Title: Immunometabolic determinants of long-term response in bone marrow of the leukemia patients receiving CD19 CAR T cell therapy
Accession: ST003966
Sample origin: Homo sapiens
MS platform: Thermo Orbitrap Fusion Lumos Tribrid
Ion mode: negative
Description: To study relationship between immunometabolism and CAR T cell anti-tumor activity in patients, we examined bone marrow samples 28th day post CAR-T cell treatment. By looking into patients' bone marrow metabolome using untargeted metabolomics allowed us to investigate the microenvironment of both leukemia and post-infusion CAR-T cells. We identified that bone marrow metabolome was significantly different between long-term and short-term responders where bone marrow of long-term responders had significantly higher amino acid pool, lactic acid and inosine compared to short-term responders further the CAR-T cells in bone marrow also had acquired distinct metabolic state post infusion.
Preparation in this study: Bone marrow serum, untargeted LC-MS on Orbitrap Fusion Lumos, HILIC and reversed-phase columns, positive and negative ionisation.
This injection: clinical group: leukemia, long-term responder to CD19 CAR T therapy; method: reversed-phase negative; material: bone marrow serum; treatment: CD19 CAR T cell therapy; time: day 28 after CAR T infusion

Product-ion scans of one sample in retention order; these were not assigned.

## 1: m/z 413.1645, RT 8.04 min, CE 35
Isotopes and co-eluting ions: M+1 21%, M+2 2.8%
  79.9569  2
  96.9595  8
  112.9849  2
  146.9868  1
  185.0013  1
  205.0075  2
  221.0029  1
  225.0151  1
  248.9977  1
  413.1632  100

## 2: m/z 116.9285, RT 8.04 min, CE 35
  73.0290  4
  99.9252  100
  116.9279  59

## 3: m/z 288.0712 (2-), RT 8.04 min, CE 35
  96.9595  63
  117.0340  33
  162.5308  29
  205.0553  22
  222.0492  97
  235.0627  31
  236.0703  100
  266.0752  24
  279.0645  39
  288.0703  41

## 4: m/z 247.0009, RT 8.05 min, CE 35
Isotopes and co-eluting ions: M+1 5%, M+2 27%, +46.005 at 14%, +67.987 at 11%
  68.9953  45
  78.9586  4
  92.9952  100
  94.9944  10
  96.9596  7
  112.9849  18
  113.0015  15
  116.9280  9
  176.9972  18
  178.9916  7

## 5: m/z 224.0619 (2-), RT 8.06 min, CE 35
  96.9597  100
  149.6118  3
  149.6219  5
  149.6318  3
  224.0615  58
  351.1634  8

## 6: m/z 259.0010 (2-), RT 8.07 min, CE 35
  79.9569  45
  102.9482  15
  123.0081  21
  137.0237  14
  154.9918  100
  174.9980  96
  195.0043  18
  216.9800  10
  219.0306  21
  238.9931  9

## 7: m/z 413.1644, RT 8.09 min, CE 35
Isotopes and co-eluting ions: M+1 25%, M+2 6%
  85.0290  5
  87.0084  7
  96.9598  6
  112.9851  6
  116.9282  5
  200.9964  7
  205.0076  9
  225.0139  8
  269.0042  5
  413.1631  100

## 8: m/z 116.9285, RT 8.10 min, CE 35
  73.0290  4
  99.9252  100
  116.9279  57

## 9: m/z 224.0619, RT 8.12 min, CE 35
  79.9569  6
  96.9595  100
  224.0608  4

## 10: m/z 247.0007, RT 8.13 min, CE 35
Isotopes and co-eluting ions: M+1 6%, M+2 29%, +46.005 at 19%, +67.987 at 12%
  68.9953  100
  92.9952  58
  94.9942  6
  96.9596  9
  112.9849  43
  113.0014  7
  116.9279  13
  140.9954  5
  176.9971  10
  178.9917  9

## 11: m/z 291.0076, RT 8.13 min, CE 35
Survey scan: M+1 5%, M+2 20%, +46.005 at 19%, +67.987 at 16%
  68.9954  5
  92.9952  18
  97.1296  5
  100.9331  18
  116.9951  100
  166.9918  81
  182.9869  7
  186.9980  82
  207.0040  22
  221.9359  5

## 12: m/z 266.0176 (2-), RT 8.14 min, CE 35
  79.9569  100
  123.0081  45
  151.0393  14
  178.2971  15
  218.5267  34
  219.0281  6
  219.8444  36
  226.0385  24
  230.9958  31
  266.0165  46

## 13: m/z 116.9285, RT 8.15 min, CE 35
  73.0290  3
  99.9252  100
  116.9279  57

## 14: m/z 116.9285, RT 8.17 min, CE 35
  73.0290  8
  100.9254  100

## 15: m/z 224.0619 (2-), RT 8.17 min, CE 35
  96.9596  100
  224.0614  66
  351.1634  9

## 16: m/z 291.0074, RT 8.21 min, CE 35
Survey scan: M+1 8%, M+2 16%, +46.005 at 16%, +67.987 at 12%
  68.9955  5
  92.9952  24
  100.9330  11
  111.0050  5
  116.9951  98
  162.9990  5
  166.9918  100
  186.9979  98
  207.0040  24
  210.9821  5

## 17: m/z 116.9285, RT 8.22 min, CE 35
  73.0290  4
  99.9252  100
  116.9279  58

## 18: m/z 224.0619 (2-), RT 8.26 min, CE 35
  96.9596  100
  224.0614  64
  351.1634  8

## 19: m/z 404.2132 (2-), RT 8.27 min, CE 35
  75.0083  18
  85.0290  13
  95.0133  2
  112.9850  4
  113.0238  11
  157.0135  2
  281.0016  2
  404.2119  100
  633.4005  6
  634.4034  2

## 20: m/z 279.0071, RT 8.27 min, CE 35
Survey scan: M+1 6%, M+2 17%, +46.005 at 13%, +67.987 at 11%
  68.9953  100
  92.9952  11
  96.9595  5
  104.9952  28
  112.9850  68
  120.9899  5
  125.0013  8
  145.0075  79
  170.9866  5
  209.0032  8

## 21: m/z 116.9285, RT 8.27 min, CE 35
  73.0291  3
  99.9252  100
  116.9279  55

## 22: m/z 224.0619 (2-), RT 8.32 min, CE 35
  96.9595  100
  224.0609  58
  351.1623  9

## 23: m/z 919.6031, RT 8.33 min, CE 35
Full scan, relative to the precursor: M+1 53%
  386.3056  3
  448.3059  100
  550.2443  4
  919.6014  13

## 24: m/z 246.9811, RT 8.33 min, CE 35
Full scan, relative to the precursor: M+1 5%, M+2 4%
  68.9953  27
  92.9952  4
  116.9279  3
  118.9920  3
  130.9919  100
  140.9951  3
  246.9799  6

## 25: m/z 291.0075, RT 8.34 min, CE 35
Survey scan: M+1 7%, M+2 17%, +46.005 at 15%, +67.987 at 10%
  62.9884  5
  68.9955  5
  92.9952  15
  100.9331  11
  116.9951  84
  162.9992  4
  166.9918  91
  182.9873  4
  186.9979  100
  207.0040  32

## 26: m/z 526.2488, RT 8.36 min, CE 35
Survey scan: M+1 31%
  74.0244  3
  96.9595  100
  526.2472  15

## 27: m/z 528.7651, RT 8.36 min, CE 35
  74.0243  5
  96.9595  100

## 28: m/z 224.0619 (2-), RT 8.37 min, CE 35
  96.9596  100
  224.0614  59
  351.1633  8

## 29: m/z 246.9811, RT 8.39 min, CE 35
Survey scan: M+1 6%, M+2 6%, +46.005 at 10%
  68.9953  34
  92.9952  5
  96.9596  3
  116.9279  5
  130.9919  100
  140.9951  4
  178.9918  4
  246.9801  7

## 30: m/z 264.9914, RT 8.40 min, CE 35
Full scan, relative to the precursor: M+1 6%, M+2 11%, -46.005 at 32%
  68.9953  100
  112.9850  60
  130.9919  6
